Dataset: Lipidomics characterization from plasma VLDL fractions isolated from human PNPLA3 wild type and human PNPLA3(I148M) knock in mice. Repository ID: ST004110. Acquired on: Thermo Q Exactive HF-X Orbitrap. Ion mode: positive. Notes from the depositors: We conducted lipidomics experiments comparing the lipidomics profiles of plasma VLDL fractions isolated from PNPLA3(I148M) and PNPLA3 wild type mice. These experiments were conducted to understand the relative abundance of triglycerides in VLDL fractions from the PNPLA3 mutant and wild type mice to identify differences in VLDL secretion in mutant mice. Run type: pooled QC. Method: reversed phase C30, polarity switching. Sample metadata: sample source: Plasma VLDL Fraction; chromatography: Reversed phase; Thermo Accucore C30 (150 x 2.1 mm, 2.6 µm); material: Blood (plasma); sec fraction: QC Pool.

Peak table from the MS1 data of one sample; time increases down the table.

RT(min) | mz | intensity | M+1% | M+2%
6.94 | 488.1310 | 2.1e5 | - | -
6.96 | 503.1075 | 9.6e5 | 48 | 34
6.96 | 566.1767 | 7.1e5 | 44 | 38
6.96 | 371.3153 | 5.7e5 | 38 | -
6.96 | 299.0615 | 5.1e5 | - | -
6.96 | 543.1003 | 5.1e5 | 54 | 36
6.96 | 225.0428 | 3.6e5 | - | -
6.96 | 297.0823 | 3.2e5 | - | -
6.96 | 322.0775 | 2.6e5 | - | -
6.96 | 336.3256 | 2.5e5 | - | -
6.96 | 505.0869 | 2.5e5 | 46 | -
6.96 | 214.1299 | 1.8e5 | - | -
6.96 | 264.0899 | 1.8e5 | - | -
6.97 | 559.0739 | 5.8e5 | 48 | 44
6.97 | 563.1652 | 4.0e5 | 38 | -
6.97 | 388.3420 | 3.7e5 | - | -
6.97 | 371.2768 | 2.9e5 | - | -
6.97 | 281.0513 | 2.4e5 | - | -
6.97 | 283.1212 | 2.1e5 | - | -
6.97 | 594.1709 | 2.1e5 | - | -
6.97 | 411.3510 | 1.8e5 | - | -
6.99 | 241.1658 | 1.9e5 | - | -
7.00 | 341.2661 | 1.8e5 | - | -
7.02 | 747.5662 | 2.0e5 | - | -
7.06 | 306.2717 | 1.8e5 | - | -
7.07 | 552.4028 | 4.7e5 | 37 | -
7.07 | 693.1545 | 2.1e5 | 60 | -
7.09 | 688.1983 | 7.9e5 | 70 | 49
7.09 | 350.3263 | 7.1e5 | - | -
7.09 | 600.1606 | 2.1e5 | - | -
7.09 | 425.3665 | 1.7e5 | - | -
7.11 | 659.5137 | 3.3e5 | 27 | -
7.11 | 227.1138 | 2.9e5 | - | -
7.11 | 521.5044 | 2.3e5 | 37 | -
7.12 | 445.1201 | 7.6e5 | 39 | 21
7.14 | 746.6769 | 4.4e5 | - | -
7.14 | 319.2841 | 1.7e5 | - | -
7.16 | 670.2085 | 8.8e5 | 60 | 46
7.16 | 213.1597 | 2.1e5 | - | -
7.19 | 534.2046 | 4.7e5 | 44 | 29
7.19 | 752.2263 | 2.5e5 | - | -
7.19 | 582.2076 | 2.4e5 | 39 | -
7.19 | 277.1106 | 2.1e5 | - | -
7.19 | 517.1782 | 1.7e5 | - | -
7.21 | 566.1764 | 6.7e5 | 55 | 34
7.21 | 760.6670 | 2.4e5 | - | -
7.21 | 740.5776 | 2.2e5 | - | -
7.21 | 753.2274 | 2.2e5 | 59 | -
7.21 | 221.1397 | 2.1e5 | - | -
7.21 | 726.6111 | 2.0e5 | - | -
7.24 | 668.1901 | 7.2e5 | 61 | -
7.24 | 205.1295 | 4.0e5 | - | -
7.27 | 392.3733 | 1.9e5 | - | -
7.28 | 705.6387 | 4.5e5 | - | -
7.28 | 550.1992 | 2.0e5 | - | -
7.30 | 747.6823 | 2.6e5 | - | -
7.30 | 269.1719 | 2.0e5 | - | -
7.30 | 281.1970 | 1.8e5 | - | -
7.30 | 762.1806 | 1.7e5 | 73 | 54
7.33 | 769.7145 | 1.9e5 | - | -
7.34 | 700.6075 | 5.2e5 | - | -
7.34 | 323.2983 | 3.1e5 | - | -
7.36 | 789.6835 | 1.1e6 | 65 | -
7.36 | 536.2203 | 3.0e5 | - | -
7.36 | 251.1865 | 2.8e5 | - | -
7.36 | 498.4002 | 2.1e5 | - | -
7.36 | 423.3451 | 1.8e5 | - | -
7.37 | 679.6353 | 3.5e5 | 65 | -
7.37 | 725.6877 | 3.4e5 | - | -
7.37 | 463.1303 | 3.4e5 | - | -
7.37 | 684.6622 | 2.3e5 | - | -
7.37 | 253.1407 | 2.0e5 | - | -
7.39 | 699.6041 | 1.1e6 | - | -
7.39 | 224.8591 | 5.2e5 | - | -
7.39 | 439.3824 | 3.9e5 | - | -
7.39 | 282.2790 | 3.9e5 | - | -
7.39 | 503.1079 | 3.8e5 | - | -
7.39 | 327.0560 | 3.2e5 | - | -
7.39 | 255.1814 | 1.9e5 | - | -
7.40 | 732.2473 | 9.9e5 | - | -
7.40 | 652.1462 | 8.5e5 | 66 | -
7.40 | 422.3415 | 8.2e5 | - | -
7.40 | 299.0614 | 7.1e5 | - | -
7.40 | 345.0669 | 6.9e5 | - | -
7.40 | 744.2625 | 6.9e5 | - | -
7.40 | 283.1209 | 6.0e5 | - | -
7.40 | 359.0279 | 5.7e5 | - | -
7.40 | 382.0439 | 5.4e5 | - | -
7.40 | 373.0804 | 4.5e5 | - | -
7.40 | 281.0514 | 4.4e5 | - | -
7.40 | 683.6091 | 4.0e5 | - | -
7.40 | 218.1327 | 3.9e5 | - | -
7.40 | 443.3343 | 3.6e5 | - | -
7.40 | 283.0301 | 2.7e5 | - | -
7.40 | 399.3083 | 2.7e5 | - | -
7.40 | 213.1961 | 2.4e5 | - | -
7.42 | 401.0751 | 1.0e6 | 30 | -
7.42 | 755.2397 | 8.1e5 | 60 | 60
7.42 | 519.1390 | 7.6e5 | - | -
7.42 | 685.1865 | 7.5e5 | 58 | 97
7.42 | 436.3577 | 7.2e5 | - | -
7.42 | 264.0899 | 5.5e5 | - | -
7.42 | 225.0602 | 4.3e5 | - | -
7.42 | 267.0897 | 4.1e5 | - | -
7.42 | 759.2398 | 4.0e5 | - | -
7.42 | 224.0628 | 4.0e5 | - | -
7.42 | 224.8555 | 3.9e5 | - | -
7.42 | 285.1001 | 3.9e5 | - | -
7.42 | 665.5980 | 3.8e5 | - | -
7.42 | 703.5421 | 3.3e5 | - | -
7.42 | 701.8673 | 3.3e5 | - | -
7.42 | 287.0794 | 3.2e5 | - | -
7.42 | 207.1240 | 2.9e5 | - | -
7.42 | 285.0093 | 2.7e5 | - | -
7.42 | 207.1603 | 2.5e5 | - | -
7.42 | 270.2426 | 1.8e5 | - | -
7.43 | 744.2318 | 6.7e5 | - | -
7.43 | 743.2403 | 5.9e5 | - | -
7.43 | 520.1401 | 4.6e5 | - | -
7.43 | 716.2286 | 4.6e5 | - | -
7.43 | 628.1947 | 3.9e5 | - | -
7.43 | 322.0775 | 3.6e5 | - | -
7.43 | 251.1497 | 3.3e5 | - | -
7.43 | 584.1350 | 3.2e5 | - | -
7.43 | 688.1890 | 2.6e5 | - | -
7.43 | 293.2332 | 2.5e5 | - | -
7.43 | 269.0690 | 2.4e5 | - | -
7.44 | 712.1665 | 8.7e5 | 38 | -
7.44 | 583.1345 | 4.6e5 | - | -
7.47 | 629.1963 | 2.7e5 | - | -
7.47 | 331.1724 | 1.9e5 | - | -
7.47 | 769.7143 | 1.9e5 | - | -
7.49 | 749.1809 | 2.6e5 | 68 | -
7.49 | 745.2279 | 2.5e5 | - | -
7.49 | 409.3118 | 2.2e5 | - | -
7.49 | 487.1306 | 1.8e5 | - | -
7.55 | 548.2201 | 1.9e5 | 52 | -
7.56 | 791.6895 | 1.8e5 | - | -
7.58 | 688.1619 | 6.4e5 | 66 | 44
7.58 | 552.1605 | 5.3e5 | 48 | 26
7.58 | 716.6308 | 1.7e5 | - | -
7.59 | 670.2424 | 2.6e5 | 62 | 44
7.59 | 277.1105 | 2.0e5 | - | -
7.59 | 535.1339 | 2.0e5 | - | -
7.59 | 760.6955 | 1.8e5 | - | -
7.61 | 608.2232 | 1.1e6 | 52 | 30
7.61 | 740.5783 | 1.9e5 | - | -
7.62 | 408.3085 | 8.0e5 | - | -
7.62 | 747.6827 | 2.4e5 | - | -
7.62 | 684.6125 | 1.8e5 | - | -
7.64 | 722.5890 | 3.6e5 | - | -
7.64 | 761.6939 | 2.1e5 | - | -
7.68 | 312.3258 | 8.7e5 | 22 | -
7.68 | 454.2926 | 2.7e5 | - | -
7.73 | 503.1076 | 4.9e5 | 38 | 20
7.73 | 470.4205 | 2.1e5 | - | -
7.79 | 596.2234 | 7.2e5 | 59 | 40
7.82 | 299.1098 | 4.7e5 | - | -
7.82 | 635.1463 | 2.4e5 | 42 | -
7.82 | 763.1819 | 1.9e5 | 68 | -
7.83 | 762.1810 | 2.1e5 | - | -
7.92 | 487.1307 | 3.2e5 | 42 | -
7.92 | 716.2297 | 2.5e5 | 62 | 51
7.93 | 749.1804 | 2.3e5 | 63 | 39
7.98 | 767.1362 | 1.7e5 | 74 | -
8.02 | 610.2026 | 2.5e5 | 62 | -
8.05 | 283.2243 | 1.8e5 | - | -
8.07 | 566.1764 | 2.5e5 | 45 | -
8.10 | 255.1061 | 2.8e5 | - | -
8.13 | 617.1197 | 4.4e5 | 62 | 41
8.13 | 366.1393 | 2.0e5 | - | -
8.15 | 445.1200 | 3.4e5 | 40 | -
8.18 | 202.1437 | 1.8e5 | - | -
8.20 | 592.1919 | 5.1e5 | 51 | -
8.20 | 674.1793 | 3.4e5 | 58 | -
8.20 | 285.1669 | 2.0e5 | - | -
8.20 | 419.3152 | 2.0e5 | - | -
8.20 | 601.4718 | 1.8e5 | - | -
8.20 | 328.2538 | 1.7e5 | - | -
8.21 | 767.1724 | 3.0e5 | 74 | -
8.21 | 225.0428 | 2.0e5 | - | -
8.21 | 255.0853 | 1.9e5 | - | -
8.23 | 762.2168 | 9.7e5 | 75 | 68
8.23 | 204.0979 | 6.9e5 | - | -
8.23 | 213.1095 | 2.2e5 | - | -
8.24 | 297.0823 | 6.3e5 | - | -
8.24 | 360.3234 | 5.1e5 | 30 | -
8.24 | 223.0638 | 3.4e5 | - | -
8.24 | 441.2975 | 3.0e5 | - | -
8.24 | 322.0774 | 2.7e5 | - | -
8.24 | 281.0515 | 2.0e5 | - | -
8.24 | 683.2010 | 1.8e5 | 69 | -
8.26 | 355.0693 | 1.1e6 | 23 | 14
8.26 | 640.1961 | 4.6e5 | 51 | 45
8.26 | 299.0616 | 4.1e5 | - | -
8.26 | 633.0931 | 3.6e5 | 60 | 53
8.26 | 613.1054 | 3.3e5 | - | -
8.26 | 613.2230 | 2.7e5 | - | -
8.27 | 226.9514 | 2.9e5 | - | -
8.27 | 288.9218 | 2.8e5 | - | -
8.27 | 251.1115 | 1.7e5 | - | -
8.27 | 790.5896 | 1.7e5 | - | -
8.29 | 302.3052 | 1.7e5 | - | -
8.30 | 312.3257 | 4.1e5 | - | -
8.30 | 742.2086 | 4.1e5 | 73 | -
8.34 | 246.1277 | 2.5e5 | - | -
8.36 | 826.2460 | 2.5e5 | 75 | 52
8.39 | 203.1390 | 1.8e5 | - | -
8.40 | 759.6734 | 2.1e5 | - | -
8.40 | 268.1097 | 1.7e5 | - | -
8.42 | 674.1797 | 9.0e5 | 70 | 44
8.42 | 745.6573 | 7.5e5 | 35 | -
8.42 | 721.5855 | 7.0e5 | - | -
8.42 | 729.6507 | 6.0e5 | 49 | -
8.42 | 519.1392 | 5.3e5 | 53 | 29
8.42 | 223.0699 | 4.9e5 | - | -
8.42 | 285.1307 | 4.5e5 | - | -
8.42 | 751.6332 | 4.4e5 | 60 | -
8.42 | 739.5733 | 4.1e5 | - | -
8.42 | 760.6678 | 2.9e5 | - | -
8.42 | 225.0654 | 2.4e5 | - | -
8.42 | 392.3134 | 2.0e5 | - | -
8.42 | 374.3027 | 2.0e5 | - | -
8.42 | 709.6821 | 2.0e5 | - | -
8.42 | 237.0960 | 1.8e5 | - | -
8.43 | 241.2022 | 2.2e5 | - | -
8.45 | 254.0941 | 2.1e5 | - | -
8.45 | 350.2663 | 1.9e5 | - | -
8.45 | 272.1549 | 1.7e5 | - | -
8.45 | 331.1123 | 1.7e5 | - | -
8.46 | 731.6615 | 1.8e5 | - | -
8.48 | 640.1952 | 4.1e5 | 51 | 44
8.51 | 656.2263 | 2.1e5 | - | -
8.52 | 215.0791 | 2.2e5 | - | -
8.52 | 657.2267 | 2.0e5 | 47 | -
8.52 | 411.3510 | 1.9e5 | - | -
8.54 | 259.1400 | 1.7e5 | - | -
8.55 | 362.1508 | 3.1e5 | - | -
8.55 | 224.1757 | 2.1e5 | - | -
8.55 | 274.2012 | 1.9e5 | - | -
8.57 | 659.5134 | 2.7e5 | - | -
8.57 | 251.1865 | 2.7e5 | - | -
8.57 | 423.3450 | 2.3e5 | - | -
8.57 | 223.1917 | 2.2e5 | - | -
8.58 | 299.0615 | 3.6e5 | - | -
8.58 | 833.2578 | 3.3e5 | - | -
8.58 | 236.1869 | 2.8e5 | - | -
8.58 | 227.1867 | 2.2e5 | - | -
8.59 | 489.1462 | 6.7e5 | - | -
8.59 | 297.0823 | 6.6e5 | - | -
8.59 | 345.0669 | 5.4e5 | - | -
8.59 | 563.1649 | 4.1e5 | - | -
8.59 | 225.0427 | 3.8e5 | - | -
8.59 | 373.0802 | 3.3e5 | - | -
8.59 | 827.2447 | 3.3e5 | - | -
8.59 | 389.1114 | 3.1e5 | - | -
8.59 | 505.1057 | 3.0e5 | - | -
8.59 | 775.8347 | 3.0e5 | - | -
8.59 | 257.1243 | 2.6e5 | - | -
8.59 | 790.2472 | 1.9e5 | - | -
8.61 | 519.1392 | 1.0e6 | 39 | -
8.61 | 429.0885 | 1.0e6 | 45 | 26
8.61 | 223.0637 | 8.5e5 | - | -
8.61 | 778.1479 | 8.1e5 | - | -
8.61 | 817.2589 | 7.7e5 | - | -
8.61 | 725.1633 | 5.2e5 | 61 | 57
8.61 | 401.0751 | 5.1e5 | - | -
8.61 | 615.4862 | 4.0e5 | - | -
8.61 | 490.1469 | 3.9e5 | - | -
8.61 | 844.2694 | 3.4e5 | - | -
8.61 | 322.0774 | 2.9e5 | - | -
8.61 | 233.1534 | 2.1e5 | - | -
8.61 | 223.1184 | 1.8e5 | - | -
8.61 | 211.1804 | 1.7e5 | - | -
8.62 | 829.2607 | 1.1e6 | 80 | 64
8.62 | 503.1075 | 8.9e5 | - | -
8.62 | 832.2573 | 5.9e5 | - | -
8.62 | 504.1084 | 5.5e5 | - | -
8.62 | 845.2699 | 4.0e5 | 66 | -
8.62 | 359.0282 | 2.9e5 | - | -
8.64 | 818.2482 | 9.7e5 | 74 | -
8.64 | 267.1814 | 2.9e5 | - | -
8.64 | 231.0935 | 1.9e5 | - | -
8.65 | 229.1546 | 2.0e5 | - | -
8.67 | 702.2140 | 4.7e5 | - | -
8.67 | 209.1536 | 2.3e5 | - | -
8.67 | 823.1992 | 2.2e5 | - | -
8.67 | 414.2696 | 1.7e5 | - | -
8.68 | 762.1806 | 5.7e5 | 56 | 62
8.68 | 825.1991 | 2.2e5 | - | -
8.68 | 285.1670 | 2.0e5 | - | -
8.68 | 731.6616 | 1.7e5 | - | -
8.73 | 338.1079 | 2.4e5 | - | -
8.73 | 262.1130 | 2.1e5 | - | -
8.73 | 751.6335 | 2.1e5 | - | -
8.73 | 824.1987 | 1.8e5 | - | -
8.74 | 624.2185 | 3.3e5 | 57 | 46
8.75 | 409.3121 | 1.7e5 | - | -
8.79 | 610.2399 | 6.6e5 | 51 | 37
8.82 | 744.2608 | 3.1e5 | 65 | 47
8.85 | 360.3235 | 4.1e5 | - | -
8.85 | 721.5856 | 3.2e5 | 46 | -
8.86 | 755.5611 | 4.6e5 | 46 | -
8.86 | 725.6082 | 3.3e5 | - | -
8.86 | 480.2781 | 2.3e5 | - | -
8.86 | 498.2888 | 2.0e5 | - | -
8.90 | 626.1797 | 1.0e6 | 58 | 42
8.90 | 261.0658 | 3.6e5 | - | -
8.90 | 242.0348 | 2.2e5 | - | -
8.90 | 487.1310 | 1.8e5 | - | -
8.90 | 366.1394 | 1.7e5 | - | -
8.92 | 762.1810 | 4.7e5 | - | -
8.92 | 763.1816 | 3.7e5 | 65 | 40
8.93 | 622.2392 | 6.7e5 | 51 | 38
9.07 | 612.2003 | 4.1e5 | 56 | 35
9.07 | 240.1148 | 2.1e5 | - | -
9.13 | 709.1651 | 2.7e5 | 58 | 43
9.17 | 670.2423 | 8.9e5 | 54 | 40
9.17 | 790.2486 | 2.3e5 | 68 | 62
9.17 | 406.3292 | 2.2e5 | - | -
9.19 | 836.1997 | 2.9e5 | 80 | 69
9.20 | 818.2442 | 4.6e5 | 57 | 52
9.23 | 462.1468 | 2.4e5 | 35 | -
9.25 | 330.0312 | 1.7e5 | - | -
9.35 | 205.1295 | 4.4e5 | - | -
9.35 | 816.2280 | 2.1e5 | 76 | -
9.35 | 331.1124 | 2.0e5 | - | -
9.37 | 836.1992 | 2.3e5 | - | -
9.37 | 684.2216 | 1.9e5 | 48 | -
9.37 | 259.1400 | 1.7e5 | - | -
9.38 | 283.2243 | 1.8e5 | - | -
9.40 | 818.2437 | 7.6e5 | 79 | 61
9.41 | 640.1950 | 3.5e5 | 60 | 55
9.41 | 447.3453 | 1.7e5 | - | -
9.45 | 836.2362 | 1.0e6 | 85 | 72
9.45 | 255.1062 | 4.0e5 | - | -
9.45 | 841.1920 | 2.9e5 | 78 | 62
9.45 | 714.2161 | 2.5e5 | - | -
9.45 | 399.3084 | 2.1e5 | - | -
9.45 | 269.0646 | 2.0e5 | - | -
9.45 | 425.3659 | 1.9e5 | - | -
9.45 | 237.0960 | 1.7e5 | - | -
9.47 | 691.1380 | 8.0e5 | 50 | 46
9.47 | 253.1658 | 7.3e5 | - | -
9.47 | 341.1087 | 4.6e5 | - | -
9.47 | 687.1138 | 3.3e5 | - | -
9.47 | 708.1127 | 3.1e5 | - | -
9.47 | 688.1118 | 2.6e5 | - | -
9.47 | 671.1577 | 2.4e5 | - | -
9.47 | 213.1096 | 2.3e5 | - | -
9.47 | 218.1329 | 2.0e5 | - | -
9.47 | 240.1452 | 1.7e5 | - | -
9.48 | 371.1011 | 9.0e5 | 32 | 24
9.48 | 415.1273 | 7.4e5 | 29 | 23
9.48 | 211.1170 | 7.3e5 | - | -
9.48 | 355.0695 | 5.5e5 | 39 | 21
9.48 | 713.1934 | 3.9e5 | 41 | 36
9.48 | 709.1105 | 3.2e5 | 36 | -
9.48 | 253.1273 | 2.0e5 | - | -
9.48 | 275.1235 | 1.9e5 | - | -
9.48 | 328.2540 | 1.9e5 | - | -
9.48 | 243.1563 | 1.9e5 | - | -
9.50 | 757.2191 | 3.1e5 | 69 | 53
9.50 | 429.0890 | 2.1e5 | - | -
9.50 | 311.0451 | 2.0e5 | - | -
9.50 | 255.0854 | 1.7e5 | - | -
9.51 | 707.1114 | 4.4e5 | - | -
9.51 | 215.0791 | 2.1e5 | - | -
9.51 | 474.3903 | 2.0e5 | - | -
9.51 | 669.1560 | 1.8e5 | - | -
9.51 | 227.1869 | 1.8e5 | - | -
9.53 | 666.2104 | 3.5e5 | 41 | -
9.53 | 900.2644 | 2.1e5 | 79 | 74
9.56 | 512.5042 | 1.8e5 | - | -
9.57 | 836.1990 | 3.2e5 | 68 | 48
9.57 | 219.1449 | 1.8e5 | - | -
9.60 | 202.1438 | 2.1e5 | - | -
9.62 | 445.1202 | 3.4e5 | 39 | -
9.62 | 819.2456 | 2.0e5 | - | -
9.62 | 251.1115 | 1.7e5 | - | -
9.63 | 268.1098 | 1.8e5 | - | -
9.63 | 816.2279 | 1.7e5 | 72 | -
9.68 | 638.2337 | 2.3e5 | 43 | 34
9.68 | 340.3577 | 1.8e5 | - | -
9.69 | 714.2145 | 2.4e5 | 68 | -
9.71 | 466.5349 | 6.2e5 | 33 | -
9.71 | 748.1985 | 6.0e5 | 58 | 44
9.71 | 786.6322 | 2.2e5 | 40 | -
9.74 | 269.1719 | 2.1e5 | - | -
9.78 | 759.2550 | 3.2e5 | 55 | 32
9.81 | 593.1575 | 2.0e5 | - | -
9.81 | 477.4782 | 1.7e5 | - | -
9.82 | 362.1508 | 4.1e5 | - | -
9.82 | 224.8549 | 3.4e5 | - | -
9.82 | 356.0700 | 2.3e5 | - | -
9.84 | 893.2727 | 9.4e5 | - | -
9.84 | 835.2266 | 3.4e5 | - | -
9.84 | 283.1755 | 3.1e5 | - | -
9.84 | 306.2718 | 2.3e5 | - | -
9.84 | 354.3366 | 2.2e5 | - | -
